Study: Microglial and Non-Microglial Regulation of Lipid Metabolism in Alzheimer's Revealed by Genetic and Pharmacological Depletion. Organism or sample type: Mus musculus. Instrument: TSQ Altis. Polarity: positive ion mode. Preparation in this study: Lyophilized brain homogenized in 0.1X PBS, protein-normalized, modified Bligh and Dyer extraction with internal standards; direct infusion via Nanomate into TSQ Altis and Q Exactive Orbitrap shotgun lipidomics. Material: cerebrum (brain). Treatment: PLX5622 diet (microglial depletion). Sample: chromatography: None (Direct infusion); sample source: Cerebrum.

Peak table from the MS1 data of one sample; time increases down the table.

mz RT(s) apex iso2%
601.6 365 2.8e5 -
691.2 365 2.6e5 -
672.7 366 3.1e5 -
896.8 366 3.1e5 -
645.6 366 2.6e5 -
974.3 366 2.3e5 -
901.4 366 2.3e5 -
745.9 367 2.7e5 -
994.6 367 2.2e5 -
827.5 368 3.6e5 -
647.0 368 2.8e5 -
892.6 368 2.5e5 -
971.1 368 2.5e5 -
639.4 368 2.4e5 -
942.8 368 2.4e5 -
931.8 368 2.2e5 -
778.3 369 7.1e5 -
826.9 369 3.4e5 -
858.6 369 3.3e5 -
922.7 369 2.3e5 -
824.1 370 3.6e5 -
914.3 370 3.1e5 -
667.4 370 2.7e5 -
894.5 370 2.5e5 -
906.3 370 2.3e5 -
973.6 370 2.3e5 -
928.2 370 2.2e5 -
961.0 370 2.2e5 -
899.8 370 3.5e5 -
633.6 370 2.7e5 -
621.0 370 2.4e5 -
930.0 370 2.3e5 -
918.7 370 2.2e5 -
885.6 371 2.8e5 -
859.0 371 2.7e5 -
888.9 371 2.6e5 -
826.1 372 3.1e5 -
918.4 372 2.2e5 -
879.8 372 2.2e5 -
717.4 373 3.4e5 -
